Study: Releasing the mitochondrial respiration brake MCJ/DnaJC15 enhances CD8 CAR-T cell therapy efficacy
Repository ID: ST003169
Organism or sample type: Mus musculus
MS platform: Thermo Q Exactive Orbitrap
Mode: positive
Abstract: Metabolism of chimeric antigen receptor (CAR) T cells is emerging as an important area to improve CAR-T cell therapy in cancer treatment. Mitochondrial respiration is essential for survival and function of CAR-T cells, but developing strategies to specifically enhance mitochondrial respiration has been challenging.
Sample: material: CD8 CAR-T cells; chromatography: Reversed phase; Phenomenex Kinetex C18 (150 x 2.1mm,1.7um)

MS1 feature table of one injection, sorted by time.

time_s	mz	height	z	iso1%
112	122.547	2.0e5	-	-
112	312.238	1.1e5	-	-
112	169.134	1.0e5	-	-
112	375.099	9.2e4	-	-
112	269.136	8.5e4	-	-
112	295.152	7.8e4	-	-
112	265.105	7.6e4	-	-
112	217.191	6.4e4	-	-
112	260.952	5.4e4	-	-
112	104.031	5.2e4	-	-
112	599.549	4.4e4	-	-
112	246.110	4.3e4	-	-
112	260.149	4.2e4	-	-
112	185.983	4.1e4	-	-
112	113.964	1.0e6	-	-
112	115.964	7.3e5	-	-
112	113.017	6.1e5	-	-
112	223.988	3.9e5	-	-
112	112.520	3.6e5	-	-
112	295.211	2.0e5	-	-
112	287.146	1.9e5	-	-
112	155.107	1.6e5	-	-
112	317.193	1.5e5	-	-
112	271.115	1.4e5	-	-
112	214.196	1.4e5	-	-
112	191.115	1.1e5	-	-
112	256.170	8.8e4	-	-
112	454.265	7.8e4	-	-
112	307.100	7.5e4	-	-
112	302.145	7.3e4	-	-
112	214.123	6.5e4	-	-
112	173.117	5.7e4	-	-
113	296.243	1.7e5	-	-
113	213.146	1.7e5	-	-
113	167.999	1.1e5	-	-
113	242.100	1.0e5	-	-
113	76.039	8.5e4	-	-
113	446.769	7.2e4	-	-
113	451.766	6.3e4	-	-
113	155.993	6.1e4	-	-
113	94.547	4.4e4	-	-
113	323.147	4.3e4	-	-
113	355.064	7.4e5	1	21
113	156.991	7.4e5	-	-
113	381.112	4.1e5	1	17
113	141.983	2.0e5	-	-
113	68.994	1.3e5	-	-
113	91.009	9.9e4	-	-
113	323.095	9.7e4	-	-
113	311.146	8.6e4	-	-
113	446.756	6.6e4	-	-
113	246.022	5.9e4	-	-
113	230.139	4.8e4	-	-
113	331.173	4.4e4	-	-
113	161.050	4.3e4	-	-
113	145.954	4.3e4	-	-
113	271.151	4.2e5	1	11
113	111.519	2.9e5	-	-
113	438.758	2.9e5	1	15
113	160.043	2.4e5	-	-
113	137.133	2.0e5	-	-
113	249.170	1.2e5	-	-
113	143.959	1.1e5	-	-
113	286.058	9.9e4	-	-
113	235.094	9.7e4	-	-
113	231.159	9.4e4	-	-
113	365.241	8.1e4	-	-
113	176.071	6.0e4	-	-
113	297.848	5.8e4	-	-
113	320.132	5.5e4	-	-
113	183.988	5.3e4	-	-
113	276.101	5.3e4	-	-
113	84.081	4.4e4	-	-
113	241.105	7.6e5	-	-
113	113.060	2.7e5	-	-
113	219.123	2.7e5	-	-
113	441.246	2.2e5	1	23
113	236.149	1.8e5	-	-
113	264.181	1.7e5	-	-
113	114.017	1.4e5	-	-
113	430.761	1.1e5	-	-
113	332.155	7.9e4	-	-
113	238.141	7.6e4	-	-
113	465.782	6.0e4	-	-
113	78.999	5.4e4	-	-
113	466.771	5.1e4	-	-
113	95.086	4.5e4	-	-
114	445.766	4.8e5	-	-
114	329.160	2.9e5	-	-
114	280.175	2.2e5	-	-
114	88.509	2.0e5	-	-
114	198.149	1.4e5	-	-
114	361.222	1.3e5	-	-
114	448.291	1.2e5	-	-
114	216.159	1.1e5	-	-
114	226.012	5.6e4	-	-
114	188.128	5.4e4	-	-
114	97.065	4.9e4	-	-
114	167.986	4.4e4	-	-
114	100.112	4.1e4	-	-
114	154.990	1.2e6	-	-
114	246.243	9.4e5	1	14
114	111.522	9.0e5	-	-
114	115.076	5.4e5	-	-
114	285.131	3.2e5	-	-
114	263.149	2.3e5	-	-
114	248.164	2.2e5	-	-
114	171.102	1.4e5	-	-
114	439.260	1.3e5	-	-
114	333.215	8.9e4	-	-
114	188.978	7.9e4	-	-
114	169.122	7.8e4	-	-
114	456.126	7.3e4	-	-
114	120.026	6.7e4	-	-
114	308.207	6.6e4	-	-
114	160.984	5.6e4	-	-
114	325.162	5.5e4	-	-
114	153.055	5.2e4	-	-
114	343.173	5.0e4	-	-
114	112.021	4.9e4	-	-
114	181.988	4.8e4	-	-
114	306.185	4.5e4	-	-
114	267.156	1.1e5	-	-
114	186.222	7.6e4	-	-
114	133.530	5.9e4	-	-
114	139.988	5.4e5	-	-
114	345.227	3.0e5	-	-
114	207.018	2.3e5	-	-
114	221.138	2.1e5	-	-
114	446.268	2.0e5	-	-
114	453.764	1.4e5	-	-
114	303.058	1.1e5	-	-
114	227.164	1.1e5	-	-
114	110.519	1.0e5	-	-
114	291.195	9.4e4	-	-
114	238.165	8.7e4	-	-
114	445.278	7.2e4	-	-
114	460.785	6.8e4	-	-
114	133.033	5.7e4	-	-
114	257.099	5.6e4	-	-
114	271.202	5.5e4	-	-
114	266.196	5.3e4	-	-
114	468.782	5.2e4	-	-
115	243.120	5.1e5	1	12
115	360.113	2.5e5	1	30
115	165.991	1.0e5	-	-
115	265.165	7.9e4	-	-
115	152.995	7.6e4	-	-
115	251.125	5.8e4	-	-
115	184.001	4.9e4	-	-
115	125.096	4.8e4	-	-
115	493.795	4.3e4	-	-
115	369.352	3.9e4	-	-
115	131.534	1.0e6	-	-
115	452.774	1.9e5	2	44
115	307.191	9.8e4	-	-
115	139.112	8.9e4	-	-
115	538.351	7.5e4	-	-
115	193.122	7.3e4	-	-
115	274.165	6.3e4	-	-
115	199.169	6.2e4	-	-
115	293.136	5.7e4	-	-
115	186.149	5.6e4	-	-
115	279.120	5.3e4	-	-
115	331.209	9.4e5	1	14
115	458.774	1.9e5	2	54
115	411.263	1.1e5	-	-
115	478.330	9.7e4	-	-
115	128.107	9.2e4	-	-
115	312.189	9.0e4	-	-
115	315.264	8.6e4	-	-
115	354.285	8.2e4	-	-
115	284.911	7.8e4	-	-
115	345.188	7.3e4	-	-
115	142.991	6.2e4	-	-
115	180.990	5.8e4	-	-
115	472.790	4.4e4	-	-
115	288.181	3.8e4	-	-
116	467.779	3.5e5	2	48
116	326.253	3.3e5	-	-
116	98.014	1.5e5	-	-
116	167.107	1.5e5	-	-
116	211.095	1.0e5	-	-
116	297.513	9.3e4	-	-
116	460.772	7.8e4	2	53
116	383.204	5.8e4	-	-
116	302.196	5.1e4	-	-
116	323.206	4.3e4	-	-
116	109.101	8.3e5	1	7
116	185.115	8.2e5	1	8
116	325.249	8.2e5	-	-
116	163.133	7.4e5	1	8
116	347.231	6.9e5	1	18
116	127.112	4.2e5	-	-
116	145.122	1.5e5	-	-
116	239.089	1.5e5	-	-
116	211.133	1.2e5	-	-
116	370.306	9.0e4	-	-
116	269.137	8.8e4	-	-
116	431.749	6.9e4	-	-
116	215.128	5.2e4	-	-
116	257.136	6.0e5	1	13
116	459.782	3.5e5	2	58
116	526.293	2.8e5	-	-
116	212.164	2.5e5	-	-
116	177.127	2.4e5	-	-
116	410.762	2.1e5	-	-
116	230.175	1.8e5	-	-
116	157.122	1.6e5	-	-
116	132.035	1.2e5	-	-
116	107.071	1.1e5	-	-
116	280.212	1.1e5	-	-
116	159.117	9.4e4	-	-
116	252.157	8.0e4	-	-
116	174.149	7.0e4	-	-
116	252.180	6.6e4	-	-
116	486.787	5.8e4	-	-
116	481.795	5.3e4	-	-
116	207.159	7.6e5	1	11
116	367.209	5.1e5	1	19
116	229.141	4.6e5	-	-
116	114.074	3.9e5	-	-
116	235.154	3.8e5	-	-
116	327.217	3.5e5	1	18
116	109.522	2.8e5	-	-
116	101.060	2.2e5	-	-
116	224.186	1.5e5	-	-
116	371.240	1.1e5	-	-
116	165.091	1.0e5	-	-
116	252.217	9.5e4	-	-
116	223.133	6.3e4	-	-
116	346.231	5.5e4	-	-
116	422.762	5.3e4	-	-
116	262.165	4.5e4	-	-
117	132.531	4.0e5	-	-
117	349.258	1.9e5	-	-
117	329.193	1.2e5	-	-
117	209.013	1.1e5	-	-
117	217.107	5.6e4	-	-
117	401.266	5.6e4	-	-
117	239.164	4.4e4	-	-
117	173.081	2.2e5	-	-
117	228.121	1.5e5	-	-
117	206.139	9.0e4	-	-
117	313.237	8.4e4	-	-
117	480.345	4.5e4	-	-
117	149.060	6.5e5	1	12
117	211.097	3.2e5	-	-
117	113.023	9.8e4	-	-
117	527.296	8.8e4	-	-
117	269.139	6.6e4	-	-
117	187.126	5.7e4	-	-
117	239.128	4.7e4	-	-
117	259.154	4.2e4	-	-
117	183.078	5.2e5	-	-
117	216.196	1.8e5	-	-
117	466.316	1.6e5	-	-
117	510.137	8.4e4	-	-
117	518.322	8.3e4	-	-
117	478.293	4.6e4	-	-
117	161.060	4.4e4	-	-
118	357.088	9.7e5	1	19
118	86.953	7.6e5	-	-
118	236.043	2.3e5	-	-
118	215.529	2.0e5	-	-
118	269.100	1.2e5	-	-
118	306.857	1.1e5	-	-
118	352.133	1.0e5	-	-
118	264.144	1.0e5	-	-
118	92.504	9.8e4	-	-
118	183.138	7.1e4	-	-
118	283.190	6.1e4	-	-
118	216.530	1.7e5	-	-
118	129.128	1.4e5	-	-
118	365.316	1.3e5	-	-
118	255.120	1.2e5	-	-
118	250.165	9.2e4	-	-
118	380.164	8.4e4	-	-
118	415.233	6.6e4	-	-
118	207.138	5.7e4	-	-
118	412.740	5.4e4	-	-
118	279.180	5.1e5	1	16
118	301.162	4.2e5	-	-
118	242.284	2.3e5	-	-
118	367.269	2.3e5	-	-
118	296.207	2.3e5	-	-
118	568.340	1.8e5	1	33
118	389.251	1.5e5	-	-
118	200.165	1.3e5	-	-
118	324.238	1.1e5	-	-
118	326.179	1.0e5	-	-
118	269.211	9.8e4	-	-
118	420.250	7.0e4	-	-
118	153.127	6.8e4	-	-
118	161.096	6.5e4	-	-
118	158.096	5.1e4	-	-
118	722.425	4.9e4	-	-
118	151.075	4.3e4	-	-
119	266.173	3.2e5	-	-
119	384.296	2.6e5	1	20
119	782.522	1.7e5	-	-
119	198.185	1.5e5	-	-
119	400.764	1.1e5	-	-
119	297.170	9.2e4	-	-
119	454.293	8.9e4	-	-
119	616.359	8.7e4	-	-
119	782.532	8.4e4	-	-
119	369.264	6.8e4	-	-
119	271.274	5.3e4	-	-
119	318.191	4.3e4	-	-
119	427.267	8.0e5	1	28
119	405.285	3.9e5	-	-
119	152.017	3.6e5	-	-
119	301.285	3.3e5	1	18
119	316.285	9.5e4	-	-
119	253.144	8.6e4	-	-
119	290.269	6.6e4	-	-
119	400.265	6.5e4	-	-
119	412.242	5.6e4	-	-
119	295.152	5.5e4	-	-
119	387.274	4.1e5	1	31
119	422.311	2.7e5	1	25
119	606.377	9.1e4	-	-
119	241.144	7.0e4	-	-
119	197.154	6.9e4	-	-
119	307.175	6.1e4	-	-
119	165.127	5.7e4	-	-
119	241.180	4.7e4	-	-
119	86.953	1.2e6	-	-
119	179.107	1.5e5	-	-
119	682.406	1.4e5	-	-
119	213.112	1.2e5	-	-
119	598.372	1.2e5	-	-
119	220.133	1.1e5	-	-
119	181.122	1.1e5	-	-
119	99.014	1.0e5	-	-
119	178.099	9.3e4	-	-
119	318.300	6.5e4	-	-
119	111.081	4.9e4	-	-
119	637.391	4.4e4	-	-
120	496.340	9.1e5	1	30
120	310.222	4.0e5	-	-
120	520.340	2.0e5	-	-
120	302.100	2.0e5	-	-
120	130.522	1.5e5	-	-
120	338.254	1.1e5	-	-
120	418.250	9.8e4	-	-
120	406.288	8.9e4	-	-
120	431.756	8.8e4	-	-
120	237.149	8.4e4	-	-
120	197.117	7.9e4	-	-
120	564.366	7.8e4	-	-
120	324.202	7.7e4	-	-
120	468.308	7.1e4	-	-
120	813.547	7.1e4	-	-
120	186.222	6.8e4	-	-
120	267.159	5.8e4	-	-
120	265.201	5.6e4	-	-
120	193.122	4.8e4	-	-
120	293.196	1.0e6	1	16
120	315.178	6.1e5	1	23
120	272.258	1.8e5	-	-
120	480.309	1.6e5	-	-
120	650.404	1.5e5	-	-
120	621.396	8.6e4	-	-
120	199.133	7.5e4	-	-
120	135.081	6.1e4	-	-
120	722.425	5.9e4	-	-
120	288.253	4.0e5	-	-
120	399.764	1.2e5	-	-
120	792.553	9.0e4	-	-
120	510.356	7.7e4	-	-
120	340.233	6.4e4	-	-
120	674.403	6.1e4	-	-
120	113.060	5.0e4	-	-
120	369.351	4.5e4	-	-
120	423.289	1.4e5	-	-
120	778.538	1.0e5	-	-
120	371.317	9.2e4	-	-
120	187.096	8.8e4	-	-
120	730.595	8.0e4	-	-
121	419.250	6.2e5	2	29
121	294.191	7.5e4	-	-
121	420.764	4.6e4	-	-
121	186.131	2.1e5	-	-
121	243.123	1.7e5	-	-
121	285.290	1.7e5	-	-
121	820.527	8.0e4	-	-
121	407.756	6.6e4	-	-
121	279.084	5.3e4	-	-
121	594.377	7.9e5	1	33
121	209.117	4.7e5	-	-
121	255.123	4.6e5	-	-
121	288.290	3.5e5	1	22
121	214.180	3.4e5	-	-
121	828.554	3.1e5	1	51
121	277.105	2.4e5	-	-
121	768.588	1.9e5	-	-
121	686.439	1.7e5	-	-
121	352.793	1.6e5	-	-
